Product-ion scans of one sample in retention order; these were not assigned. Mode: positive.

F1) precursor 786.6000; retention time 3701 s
{"ms2": [[184.082,83],[309.341,20],[310.308,17],[311.349,3],[645.652,100],[726.684,2],[727.644,5],[768.833,3]]}

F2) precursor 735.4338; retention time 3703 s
{"ms2": [[184.076,35],[185.067,3],[321.984,25],[361.379,33],[379.377,100],[592.689,2],[593.667,5],[594.630,11],[716.241,2],[717.034,5],[718.325,45]]}

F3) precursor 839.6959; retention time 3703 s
{"ms2": [[184.059,100],[470.540,13],[654.630,17],[655.643,2],[656.608,5],[779.677,14],[780.669,34],[781.695,2],[821.783,28]]}

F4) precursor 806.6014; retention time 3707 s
{"ms2": [[91.054,15],[93.069,13],[95.085,15],[97.064,4],[105.069,14],[107.085,11],[109.101,9],[117.069,8],[119.085,20],[121.101,13],[129.054,12],[131.085,13],[133.101,16],[135.116,10],[143.085,4],[145.101,8],[147.116,9],[157.101,8],[159.116,5],[161.132,6],[171.116,7],[173.132,4],[175.147,6],[184.073,4],[185.132,4],[203.179,19],[269.225,9],[294.314,9],[348.361,22],[361.272,100],[387.288,28],[389.304,4],[392.291,16],[415.319,48],[420.322,5],[446.337,44]]}

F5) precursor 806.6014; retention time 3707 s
{"ms2": [[361.330,17],[387.349,4],[392.330,32],[415.380,13],[420.410,12],[446.388,100],[447.056,3],[665.670,12],[788.735,19]]}

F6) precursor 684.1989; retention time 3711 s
{"ms2": [[147.065,9],[149.044,26],[167.055,2],[207.032,10],[221.083,44],[223.063,6],[225.042,24],[239.094,13],[266.998,10],[281.050,18],[285.008,15],[295.101,3],[299.060,11],[324.985,3],[341.016,100],[355.069,64],[359.027,66],[400.983,15],[415.036,3],[418.993,5],[429.086,39],[475.001,7],[489.054,2]]}

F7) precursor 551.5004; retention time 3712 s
{"ms2": [[95.085,31],[97.100,10],[109.101,24],[111.116,5],[123.116,14],[125.132,2],[137.132,8],[151.147,3],[165.163,2],[179.179,1],[211.205,2],[221.225,4],[239.236,22],[267.267,1],[383.136,1],[439.202,4],[495.263,8],[551.501,100]]}

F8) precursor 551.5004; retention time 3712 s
{"ms2": [[123.149,10],[125.147,4],[137.180,10],[139.182,2],[151.159,7],[165.216,6],[221.218,11],[239.256,100],[297.258,2],[495.328,58],[496.265,3],[532.581,3],[533.601,12],[534.583,12]]}

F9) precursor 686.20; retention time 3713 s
{"ms2": [[147.065,18],[149.044,44],[151.041,7],[207.031,15],[221.083,58],[222.084,15],[223.079,20],[225.042,36],[226.042,9],[227.038,11],[239.094,15],[266.998,11],[268.994,7],[281.050,22],[282.050,7],[283.047,10],[285.008,16],[286.007,6],[287.006,11],[299.060,10],[301.058,8],[341.016,89],[342.017,47],[343.014,100],[355.069,55],[356.069,32],[357.066,58],[359.027,62],[360.027,33],[361.024,62],[400.984,8],[402.981,18],[429.086,20],[430.088,18],[431.085,49],[476.999,13]]}

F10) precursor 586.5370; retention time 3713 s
{"ms2": [[229.264,2],[264.325,3],[285.270,6],[302.220,2],[313.336,100],[357.342,5],[372.437,3],[460.485,3],[468.672,9],[470.481,3],[504.706,2],[505.685,5],[512.547,3],[523.599,30],[524.292,2],[530.590,7],[540.501,2],[550.468,7],[551.554,98],[567.946,10],[568.606,66],[569.479,55]]}

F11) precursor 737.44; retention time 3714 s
{"ms2": [[186.053,2],[266.283,3],[322.118,15],[323.146,8],[324.144,16],[381.442,53],[466.537,2],[536.764,3],[552.740,6],[591.636,4],[613.671,6],[617.501,4],[639.728,2],[717.558,6],[718.890,13],[720.365,100]]}

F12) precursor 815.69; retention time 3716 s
{"ms2": [[184.079,100],[185.052,24],[186.060,10],[629.789,2],[630.600,18],[797.698,29]]}

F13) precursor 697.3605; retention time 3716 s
{"ms2": [[209.150,3],[311.335,6],[312.299,2],[323.301,100],[339.990,27],[566.642,6],[639.492,5],[640.646,3],[641.499,27],[651.480,2],[662.718,2],[678.640,19],[679.790,60],[680.485,64]]}

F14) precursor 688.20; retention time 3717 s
{"ms2": [[147.065,15],[149.044,33],[151.041,16],[207.031,10],[221.083,42],[222.084,19],[223.079,33],[225.042,25],[226.042,10],[227.039,22],[239.094,11],[241.091,10],[268.993,8],[283.048,14],[285.008,9],[287.006,13],[301.058,10],[341.016,31],[342.016,40],[343.014,100],[344.014,39],[345.012,40],[355.068,16],[356.069,21],[357.066,61],[358.067,25],[359.059,28],[360.028,26],[361.025,68],[362.025,26],[363.022,28],[402.981,15],[404.978,12],[431.085,35],[432.085,18],[433.084,26]]}

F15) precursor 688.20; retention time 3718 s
{"ms2": [[221.164,2],[255.259,15],[283.276,26],[311.333,21],[341.111,6],[342.131,6],[343.037,13],[344.099,6],[345.066,6],[355.117,5],[356.195,9],[357.081,20],[358.117,10],[359.108,13],[361.153,2],[429.112,14],[430.150,26],[431.147,100],[432.115,58],[433.102,89],[447.203,3],[449.219,3],[653.714,3],[655.243,3],[669.744,4],[670.913,10],[671.682,23]]}

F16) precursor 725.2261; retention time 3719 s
{"ms2": [[333.329,7],[340.221,5],[349.245,10],[351.334,26],[361.326,22],[362.332,20],[364.272,100],[365.298,48],[397.359,5],[425.342,18],[426.444,9],[439.440,6],[451.336,18],[452.431,11],[453.387,10],[454.488,6],[459.305,5],[468.454,5],[479.452,5],[480.423,5],[515.387,6],[549.455,6],[577.532,34],[578.646,37],[613.572,5],[627.576,7],[651.671,6],[666.444,23],[667.557,9],[668.528,23],[669.554,78],[681.476,5],[689.635,6],[706.694,34],[707.659,79],[708.377,44]]}

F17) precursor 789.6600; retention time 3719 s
{"ms2": [[184.018,100],[185.111,15],[186.059,5],[603.451,2],[604.554,25],[771.755,12]]}

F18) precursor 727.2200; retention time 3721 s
{"ms2": [[265.236,6],[282.344,9],[309.356,19],[339.996,8],[363.242,39],[364.389,17],[365.331,26],[387.396,8],[388.388,50],[415.451,15],[419.304,40],[453.994,12],[462.558,8],[467.383,7],[468.536,13],[475.326,100],[481.572,7],[482.588,10],[520.485,9],[558.197,6],[586.709,17],[596.780,18],[615.791,8],[625.671,9],[629.725,6],[667.641,11],[668.676,7],[669.710,20],[670.623,27],[671.639,21],[682.064,10],[683.598,31],[684.627,17],[708.839,21],[709.832,99],[710.785,9]]}

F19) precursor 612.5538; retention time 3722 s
{"ms2": [[156.137,7],[264.268,73],[268.298,13],[282.278,8],[283.262,28],[296.330,28],[324.361,30],[338.376,9],[352.392,37],[366.407,15],[380.424,13],[384.382,45],[394.438,12],[398.397,12],[408.455,17],[412.414,100],[426.428,28],[436.486,16],[440.444,64],[450.502,11],[454.460,59],[464.517,11],[468.476,26],[480.513,8],[482.491,50],[494.527,7],[496.507,39],[510.522,29],[520.578,7],[524.538,23],[538.554,24],[552.569,34],[566.585,45],[578.623,18],[580.601,9],[594.618,30]]}

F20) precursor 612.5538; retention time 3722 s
{"ms2": [[264.330,19],[283.291,8],[284.330,4],[296.355,5],[299.360,4],[313.356,68],[338.675,4],[339.354,64],[340.408,3],[352.430,9],[355.306,6],[356.313,4],[357.153,4],[384.457,8],[408.501,4],[412.477,17],[436.527,4],[440.486,15],[450.653,3],[454.516,10],[482.566,11],[496.578,8],[506.690,4],[510.572,6],[520.792,3],[524.534,6],[538.606,7],[550.798,3],[552.657,9],[566.680,11],[576.848,7],[577.618,69],[578.645,6],[593.692,16],[594.720,100],[595.602,79]]}

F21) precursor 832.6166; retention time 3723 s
{"ms2": [[361.287,11],[387.317,24],[415.365,3],[418.315,9],[444.378,2],[446.361,100],[447.077,2],[470.329,4],[472.364,95],[647.665,3],[691.646,9],[774.669,2],[814.684,28]]}

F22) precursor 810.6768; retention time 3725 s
{"ms2": [[184.082,10],[627.648,3],[630.692,22],[648.695,8],[668.726,3],[669.721,26],[750.659,17],[751.731,35],[792.768,100],[793.739,2]]}

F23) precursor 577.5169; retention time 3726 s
{"ms2": [[93.069,6],[95.085,63],[97.064,2],[97.101,31],[99.080,3],[107.085,7],[109.101,51],[111.080,3],[111.116,18],[113.095,2],[121.101,22],[123.116,29],[125.096,2],[125.132,8],[127.111,2],[135.116,21],[137.132,14],[139.111,2],[149.132,12],[151.148,11],[153.127,2],[163.148,6],[165.163,8],[177.163,3],[179.179,2],[191.179,2],[205.194,2],[221.226,3],[239.236,15],[247.241,11],[265.252,22],[313.273,2],[465.253,2],[521.316,4],[521.448,4],[577.516,100]]}

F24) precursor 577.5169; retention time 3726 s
{"ms2": [[121.119,4],[123.119,7],[125.119,5],[135.147,10],[137.100,9],[139.136,4],[149.169,7],[151.151,14],[165.165,9],[179.176,4],[191.219,3],[195.246,2],[223.111,2],[237.182,2],[239.251,42],[247.259,17],[265.301,87],[303.349,3],[313.323,28],[393.472,3],[475.550,3],[503.515,11],[517.611,6],[518.702,4],[519.610,5],[521.508,24],[531.693,3],[533.712,3],[541.740,12],[558.645,21],[559.643,100],[560.623,7]]}

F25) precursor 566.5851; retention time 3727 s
{"ms2": [[239.232,3],[265.295,2],[267.294,100],[268.303,4],[281.303,3],[282.307,9],[295.337,3],[296.329,4],[300.352,15],[309.374,3],[310.371,9],[328.366,3],[536.590,3],[537.636,4],[548.641,51],[549.602,11]]}

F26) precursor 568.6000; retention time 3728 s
{"ms2": [[97.101,5],[111.116,3],[267.267,11],[268.271,10],[272.294,3],[282.315,4],[296.330,10],[300.325,100],[301.329,3],[312.325,7],[328.356,3],[550.590,5],[568.600,81]]}

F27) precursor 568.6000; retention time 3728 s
{"ms2": [[267.284,10],[268.291,11],[272.341,2],[282.279,2],[300.335,100],[301.314,8],[328.355,3],[549.595,5],[550.591,10],[551.529,3]]}

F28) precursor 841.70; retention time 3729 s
{"ms2": [[184.055,81],[185.092,20],[186.192,6],[655.685,11],[656.677,100],[782.748,3],[783.740,6],[823.803,33]]}

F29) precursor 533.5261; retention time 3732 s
{"ms2": [[95.049,11],[95.085,66],[97.101,26],[107.085,11],[109.064,18],[109.101,100],[111.080,13],[111.116,25],[113.059,87],[121.100,18],[123.080,31],[123.116,92],[125.096,11],[125.132,7],[127.075,19],[135.116,15],[137.095,36],[137.132,56],[141.090,15],[149.132,9],[151.111,25],[151.147,53],[155.106,18],[161.132,8],[163.147,9],[165.127,13],[165.163,25],[169.121,9],[175.147,8],[179.143,18],[179.179,8],[193.157,12],[193.195,11],[207.173,7],[221.189,7],[533.523,12]]}

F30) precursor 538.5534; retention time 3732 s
{"ms2": [[95.085,7],[97.100,4],[109.100,6],[123.117,6],[137.131,3],[149.043,4],[151.147,3],[183.173,8],[211.204,3],[239.236,100],[254.282,13],[267.267,100],[268.300,3],[272.258,3],[272.293,13],[281.053,3],[282.051,3],[282.277,5],[282.315,12],[283.046,4],[290.929,2],[296.332,3],[300.325,13],[323.329,5],[387.936,2],[417.032,5],[464.515,7],[510.549,3],[520.542,46],[533.352,2]]}

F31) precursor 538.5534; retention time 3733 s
{"ms2": [[167.135,6],[239.237,12],[267.278,14],[272.314,4],[282.308,3],[485.573,13],[502.536,4],[503.584,100],[520.644,35],[521.564,43]]}

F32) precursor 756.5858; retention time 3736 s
{"ms2": [[364.256,39],[365.266,27],[367.287,3],[390.272,13],[392.290,100],[393.286,14],[418.294,3],[420.293,7],[444.298,3],[446.331,6],[615.583,7],[738.612,24]]}

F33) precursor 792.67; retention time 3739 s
{"ms2": [[184.073,10],[185.077,2],[252.268,12],[264.268,100],[265.271,9],[282.278,12],[612.606,3],[614.621,5],[630.617,3]]}

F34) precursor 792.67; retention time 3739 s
{"ms2": [[184.160,3],[264.293,45],[600.695,4],[606.638,3],[607.645,14],[612.673,100],[614.704,14],[630.685,27]]}

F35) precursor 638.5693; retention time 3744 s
{"ms2": [[282.278,2],[283.262,10],[296.330,3],[310.309,100],[311.314,88],[312.297,3],[353.351,18],[354.324,9],[354.360,17],[355.338,16],[371.362,17],[372.365,22],[620.619,6],[621.600,5]]}

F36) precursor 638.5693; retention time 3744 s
{"ms2": [[311.318,5],[339.298,23],[353.402,19],[354.388,22],[371.425,3],[372.413,4],[603.566,14],[620.643,100],[621.529,20]]}

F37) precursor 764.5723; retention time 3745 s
{"ms2": [[184.035,23],[185.055,5],[255.209,8],[256.166,5],[266.272,4],[294.255,5],[465.464,6],[467.354,57],[491.373,100],[493.450,5],[575.525,44],[579.545,35],[623.449,3],[729.642,10],[746.805,6],[747.770,15]]}

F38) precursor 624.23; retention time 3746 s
{"ms2": [[147.065,10],[149.044,27],[167.055,4],[207.032,19],[209.011,2],[221.084,100],[225.042,43],[239.094,29],[281.050,28],[295.102,55],[299.061,18],[313.113,5],[341.017,3],[355.069,8],[369.120,21]]}

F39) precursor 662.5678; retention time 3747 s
{"ms2": [[269.225,5],[287.216,14],[339.341,3],[341.334,90],[361.294,10],[519.514,3],[607.433,3],[627.591,17],[644.844,11],[645.605,100]]}

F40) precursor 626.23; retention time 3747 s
{"ms2": [[147.065,18],[149.044,43],[150.043,6],[151.041,9],[167.055,5],[207.032,23],[208.032,7],[209.027,8],[221.083,100],[222.084,28],[223.080,41],[225.042,52],[226.042,11],[227.038,20],[239.094,26],[240.095,7],[241.091,12],[258.051,5],[281.050,23],[282.051,9],[283.047,20],[283.262,4],[295.102,25],[296.102,13],[297.099,22],[299.060,13],[300.060,7],[301.058,12],[313.111,3],[343.017,3],[355.068,5],[356.068,3],[357.066,6],[369.119,5],[370.120,3],[371.117,7]]}

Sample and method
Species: Homo sapiens
Acquired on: LTQ Orbitrap Velos
Preparation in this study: MPLEx chloroform/methanol extraction, lipid (organic) phase analysed by LC-MS/MS on LTQ Orbitrap Velos, HSS T3 column, positive mode.
Sample: method: lipidomics, positive mode, HSS T3 column, LTQ Orbitrap Velos; material: primary human microvascular endothelial cells; time: 0 h; treatment: mock infection; extract: MPLEx chloroform phase (lipids)
Project: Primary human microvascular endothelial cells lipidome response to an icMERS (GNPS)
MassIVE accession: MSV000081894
